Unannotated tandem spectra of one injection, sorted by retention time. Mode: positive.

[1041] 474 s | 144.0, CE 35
84.8 <100.00>,
98.0 <31.08>,
99.2 <2.07>,
100.0 <13.53>,
102.0 <8.91>,
103.0 <4.77>,
112.0 <5.95>,
116.1 <5.67>,
123.4 <3.22>,
126.0 <51.51>,
127.1 <6.25>,
132.0 <2.84>

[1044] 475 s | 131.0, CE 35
81.5 <2.31>,
84.9 <100.00>,
86.9 <3.65>,
110.0 <3.89>,
113.1 <5.48>,
118.8 <2.76>

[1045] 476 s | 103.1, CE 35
60.0 <100.00>,
81.8 <24.63>,
84.9 <73.24>,
90.8 <18.40>

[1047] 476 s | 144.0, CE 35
84.9 <100.00>,
88.0 <2.54>,
98.0 <30.66>,
99.4 <4.46>,
100.0 <16.10>,
102.0 <9.89>,
103.0 <2.04>,
112.1 <4.18>,
116.0 <5.02>,
125.9 <44.63>,
127.1 <9.53>,
143.6 <2.12>

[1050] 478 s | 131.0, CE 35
81.5 <2.73>,
84.9 <100.00>,
87.1 <4.22>,
110.1 <3.06>,
112.9 <6.83>,
118.9 <2.45>

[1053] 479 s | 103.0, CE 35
60.0 <100.00>,
81.8 <37.62>,
84.9 <79.20>,
90.7 <28.61>

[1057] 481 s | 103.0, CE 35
59.9 <100.00>,
81.8 <37.84>,
84.9 <83.11>,
90.7 <21.58>

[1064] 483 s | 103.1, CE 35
59.9 <100.00>,
81.8 <25.88>,
85.0 <83.64>,
90.7 <24.18>

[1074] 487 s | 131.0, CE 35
81.6 <2.03>,
84.9 <100.00>,
87.1 <2.82>,
110.1 <3.49>,
113.0 <6.32>,
119.0 <3.91>

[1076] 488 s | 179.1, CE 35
79.1 <11.84>,
81.1 <13.07>,
107.1 <34.69>,
113.0 <17.25>,
133.2 <36.89>,
135.0 <2.40>,
137.0 <16.37>,
138.0 <3.07>,
147.0 <10.75>,
151.0 <47.66>,
161.1 <100.00>,
164.0 <2.45>,
167.0 <2.44>,
179.1 <3.30>

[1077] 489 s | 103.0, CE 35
60.0 <100.00>,
81.8 <50.20>,
84.8 <80.76>,
90.7 <36.96>

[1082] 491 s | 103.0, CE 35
59.9 <100.00>,
81.8 <56.40>,
84.9 <77.20>,
90.7 <42.29>

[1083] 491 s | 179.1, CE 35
79.0 <11.44>,
81.1 <12.45>,
89.0 <3.05>,
107.0 <37.16>,
113.0 <14.90>,
119.1 <2.85>,
122.9 <2.82>,
133.0 <38.48>,
137.1 <13.79>,
138.1 <4.87>,
147.1 <12.25>,
151.0 <47.49>,
161.1 <100.00>,
179.0 <3.47>

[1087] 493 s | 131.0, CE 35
81.5 <2.50>,
84.9 <100.00>,
87.0 <3.68>,
90.4 <2.18>,
110.0 <3.88>,
113.0 <5.89>,
118.9 <3.49>

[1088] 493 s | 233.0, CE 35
153.0 <27.20>,
171.2 <2.95>,
174.2 <6.74>,
177.0 <4.86>,
187.0 <4.74>,
191.9 <100.00>,
194.9 <5.61>,
209.9 <31.25>,
215.0 <8.20>,
217.9 <14.51>

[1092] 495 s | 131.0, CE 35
84.9 <100.00>,
87.0 <3.80>,
90.3 <2.23>,
109.9 <2.92>,
113.0 <7.12>,
118.8 <3.13>

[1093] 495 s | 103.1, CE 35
59.9 <100.00>,
81.8 <31.01>,
84.9 <79.00>,
90.7 <19.95>

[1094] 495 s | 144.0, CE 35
84.4 <6.11>,
85.0 <100.00>,
98.0 <46.53>,
99.0 <2.02>,
100.0 <21.07>,
102.0 <14.71>,
102.9 <2.87>,
112.1 <3.74>,
115.3 <2.10>,
116.0 <4.71>,
126.0 <46.92>,
127.1 <8.49>,
131.9 <3.27>

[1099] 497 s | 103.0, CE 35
59.9 <100.00>,
81.8 <47.12>,
84.9 <86.57>,
90.8 <40.65>,
99.7 <2.36>

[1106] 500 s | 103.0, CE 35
60.0 <100.00>,
81.9 <49.34>,
84.8 <77.49>,
90.8 <38.40>

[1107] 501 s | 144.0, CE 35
84.8 <100.00>,
97.9 <31.88>,
99.3 <2.08>,
100.0 <12.94>,
101.8 <8.16>,
108.1 <2.01>,
116.1 <5.21>,
126.1 <44.29>,
127.1 <6.07>

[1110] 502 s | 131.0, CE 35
74.0 <2.18>,
85.0 <100.00>,
87.0 <3.06>,
110.0 <3.68>,
113.0 <6.23>,
118.9 <2.75>

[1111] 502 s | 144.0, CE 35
84.8 <100.00>,
88.0 <2.04>,
98.0 <35.16>,
100.0 <19.43>,
101.9 <6.24>,
103.0 <4.26>,
116.1 <5.43>,
123.3 <3.78>,
125.9 <47.07>,
126.9 <6.90>,
132.4 <3.99>

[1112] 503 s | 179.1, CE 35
79.1 <8.40>,
81.1 <16.09>,
105.1 <2.93>,
107.0 <37.74>,
113.0 <17.66>,
119.2 <2.93>,
123.1 <2.58>,
133.1 <34.89>,
137.1 <15.05>,
137.9 <5.33>,
147.1 <11.60>,
151.1 <49.80>,
161.1 <100.00>,
179.1 <2.75>

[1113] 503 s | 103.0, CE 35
59.9 <100.00>,
81.9 <50.63>,
84.9 <91.70>,
90.7 <34.55>,
99.7 <2.29>

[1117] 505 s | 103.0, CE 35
60.0 <100.00>,
81.9 <41.70>,
84.9 <90.77>,
90.7 <25.51>

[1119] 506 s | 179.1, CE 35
79.1 <10.62>,
81.1 <17.58>,
89.0 <2.93>,
107.1 <35.96>,
113.0 <17.13>,
117.0 <3.05>,
133.0 <42.14>,
135.0 <3.48>,
137.1 <15.12>,
138.0 <3.68>,
147.1 <13.00>,
151.1 <49.27>,
161.1 <100.00>,
179.1 <2.75>

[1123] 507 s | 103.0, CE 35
59.9 <100.00>,
81.8 <42.24>,
85.0 <88.96>,
90.8 <35.72>

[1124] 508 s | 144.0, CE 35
84.8 <100.00>,
98.0 <45.00>,
99.9 <20.89>,
102.0 <12.56>,
102.9 <3.66>,
114.8 <2.01>,
116.1 <7.32>,
123.4 <3.90>,
126.0 <54.93>,
127.0 <7.13>,
132.1 <2.00>,
134.9 <2.58>

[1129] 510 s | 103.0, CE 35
60.0 <100.00>,
60.9 <2.42>,
81.9 <60.40>,
85.0 <96.04>,
90.7 <36.25>,
99.4 <2.65>

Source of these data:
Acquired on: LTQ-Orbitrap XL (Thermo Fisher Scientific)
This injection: blank or medium control
Data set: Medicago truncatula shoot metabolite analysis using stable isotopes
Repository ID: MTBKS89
